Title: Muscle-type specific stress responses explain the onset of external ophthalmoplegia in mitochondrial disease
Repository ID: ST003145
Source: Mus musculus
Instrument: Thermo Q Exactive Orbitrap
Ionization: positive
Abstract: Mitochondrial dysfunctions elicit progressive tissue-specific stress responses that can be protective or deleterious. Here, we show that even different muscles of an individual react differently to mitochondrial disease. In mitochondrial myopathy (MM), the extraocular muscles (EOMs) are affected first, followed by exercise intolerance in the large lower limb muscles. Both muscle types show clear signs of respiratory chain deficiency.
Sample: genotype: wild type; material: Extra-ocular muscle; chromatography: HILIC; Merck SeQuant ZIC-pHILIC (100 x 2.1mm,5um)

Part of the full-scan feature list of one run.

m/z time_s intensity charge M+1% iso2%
436.342 5 1.1e5 - - -
167.154 7 3.2e5 - - -
161.079 30 1.3e5 - - -
104.107 34 1.6e5 - - -
82.053 40 1.3e6 - - -
104.071 48 1.4e6 - - -
228.232 54 1.2e5 - - -
186.222 55 2.4e5 - - -
104.071 58 1.5e6 - - -
82.053 61 1.6e6 - - -
239.139 64 1.7e6 - - -
193.134 64 1.9e5 - - -
132.077 65 1.3e5 - - -
104.071 70 1.5e6 - - -
82.053 73 1.4e6 - - -
104.071 77 1.8e6 - - -
144.982 77 5.0e5 1 6 -
240.142 80 2.2e5 - - -
256.165 80 1.5e5 1 14 -
82.053 91 1.2e6 - - -
234.077 91 3.5e5 - - -
58.065 92 1.5e5 - - -
104.071 102 1.8e6 - - -
82.053 102 1.3e6 - - -
250.051 102 5.0e5 - - -
313.176 102 1.2e5 - - -
104.071 107 1.8e6 - - -
146.980 111 2.2e5 - - -
82.053 112 1.2e6 - - -
328.200 115 2.0e5 - - -
79.382 116 7.4e5 - - -
492.297 116 1.5e5 - - -
472.436 116 1.2e5 - - -
492.324 117 5.6e5 1 29 -
427.378 117 3.6e5 - - -
444.405 117 3.4e5 - - -
323.528 117 2.1e5 - - -
570.509 117 1.8e5 1 22 -
338.538 117 1.2e5 - - -
202.107 117 1.1e5 - - -
742.500 118 2.5e6 1 45 14
293.191 118 2.4e6 2 36 -
290.189 118 1.4e6 3 48 -
350.207 118 1.1e6 2 35 -
294.861 118 4.5e5 - - -
256.850 118 4.4e5 - - -
436.282 118 2.6e5 - - -
365.212 118 2.5e5 - - -
332.872 118 2.0e5 - - -
384.582 118 1.7e5 3 64 -
475.297 118 1.4e5 1 32 -
598.540 118 1.3e5 - - -
332.185 118 1.2e5 - - -
357.214 120 1.2e6 2 36 -
434.780 120 1.0e6 2 54 -
708.512 120 3.2e5 - - -
372.220 120 2.9e5 - - -
491.796 120 2.7e5 - - -
416.373 120 2.7e5 - - -
410.266 120 2.6e5 - - -
444.298 120 2.5e5 - - -
457.295 120 1.9e5 - - -
460.293 121 5.4e5 - - -
416.267 121 5.0e5 - - -
498.804 121 5.0e5 - - -
532.316 121 4.6e5 - - -
440.267 121 4.0e5 - - -
399.347 121 2.8e5 - - -
736.541 121 2.6e5 - - -
488.324 121 2.5e5 - - -
800.504 121 2.3e5 - - -
528.331 121 2.2e5 - - -
610.184 121 2.2e5 1 61 -
663.453 122 1.8e6 1 52 19
712.452 122 7.5e5 1 52 -
79.607 122 7.1e5 - - -
442.290 122 6.2e5 2 36 -
585.317 122 5.6e5 - - -
75.608 122 2.6e5 - - -
548.346 122 2.2e5 - - -
178.866 122 1.6e5 - - -
75.607 122 1.5e5 - - -
383.352 122 1.5e5 - - -
79.718 122 1.1e5 - - -
473.191 123 1.4e6 1 24 -
79.494 123 1.4e6 - - -
730.463 123 1.1e6 1 47 -
529.254 123 7.3e5 - - -
530.348 123 3.8e5 - - -
755.495 123 2.8e5 - - -
345.319 123 2.7e5 - - -
463.147 123 2.6e5 - - -
328.215 123 2.3e5 - - -
59.573 123 2.1e5 - - -
343.199 123 2.1e5 - - -
367.321 123 1.6e5 - - -
699.406 123 1.6e5 - - -
327.289 124 1.2e6 1 19 -
141.066 124 7.9e5 - - -
636.592 124 6.2e5 - - -
473.318 124 5.0e5 - - -
307.129 124 5.0e5 - - -
713.421 124 4.6e5 - - -
515.290 124 4.1e5 - - -
735.398 124 3.5e5 - - -
511.304 124 2.9e5 - - -
235.242 124 2.8e5 - - -
79.606 124 2.6e5 - - -
159.076 125 1.7e6 - - -
441.788 125 1.1e6 1 21 -
358.294 125 8.3e5 - - -
245.226 125 6.5e5 - - -
371.315 125 5.6e5 - - -
714.383 125 4.8e5 - - -
178.615 125 4.6e5 - - -
355.320 125 3.7e5 - - -
411.310 125 3.4e5 - - -
509.288 125 3.3e5 - - -
353.305 125 3.3e5 - - -
604.441 125 3.0e5 - - -
219.168 125 2.7e5 - - -
55.812 125 2.6e5 - - -
460.363 125 2.2e5 - - -
391.284 127 2.0e6 1 21 -
485.290 127 1.7e6 1 26 -
303.231 127 1.3e6 1 26 -
746.458 127 1.1e6 1 48 -
585.375 127 1.1e6 1 30 -
433.331 127 9.7e5 - - -
344.316 127 8.7e5 - - -
590.426 127 7.6e5 - - -
341.305 127 6.8e5 - - -
341.269 127 5.7e5 - - -
462.147 127 4.5e5 - - -
490.344 127 4.1e5 - - -
388.269 127 3.9e5 - - -
462.358 127 3.7e5 - - -
403.233 127 3.7e5 - - -
225.221 127 3.4e5 - - -
55.054 127 1.9e5 - - -
430.244 128 2.2e6 - - -
408.279 128 1.8e6 1 24 62
599.390 128 1.6e6 1 39 -
384.772 128 1.4e6 - - -
323.258 128 9.9e5 - - -
343.284 128 8.7e5 - - -
299.251 128 5.1e5 - - -
388.306 128 3.8e5 - - -
372.311 128 3.1e5 - - -
254.220 128 3.1e5 - - -
428.337 128 2.7e5 - - -
349.274 128 2.3e5 - - -
253.253 129 1.4e6 - - -
546.400 129 1.2e6 1 36 -
360.310 129 1.1e6 - - -
337.274 129 6.1e5 - - -
356.288 129 5.5e5 - - -
307.263 129 4.9e5 - - -
468.390 129 4.8e5 - - -
386.326 129 4.6e5 - - -
510.318 129 4.2e5 - - -
136.022 129 4.1e5 - - -
570.458 129 3.9e5 - - -
512.416 129 3.5e5 - - -
430.353 129 3.1e5 - - -
405.300 129 3.0e5 - - -
358.331 129 2.7e5 - - -
376.342 130 2.0e6 - - -
458.347 130 1.9e6 1 26 -
263.237 130 1.7e6 1 22 -
358.259 130 1.3e6 - - -
360.274 130 1.2e6 - - -
339.208 130 9.8e5 - - -
275.200 130 7.3e5 - - -
149.023 130 6.9e5 - - -
309.279 130 6.8e5 - - -
372.274 130 6.7e5 - - -
291.195 130 5.1e5 - - -
366.373 130 4.6e5 - - -
355.248 130 4.1e5 - - -
384.310 130 4.1e5 - - -
351.289 130 4.0e5 - - -
327.253 131 2.0e6 - - -
285.206 131 1.9e6 - - -
277.216 131 1.9e6 1 24 -
399.250 131 1.7e6 1 22 -
328.285 131 1.7e6 - - -
354.337 131 1.7e6 1 26 -
502.374 131 1.6e6 1 39 -
253.216 131 1.6e6 - - -
285.242 131 1.6e6 - - -
309.206 131 1.5e6 - - -
315.253 131 1.4e6 - - -
359.315 131 1.4e6 - - -
295.263 131 1.2e6 - - -
357.300 131 1.2e6 - - -
246.152 131 1.1e6 - - -
341.232 131 1.1e6 - - -
332.279 131 1.1e6 - - -
344.243 131 1.0e6 - - -
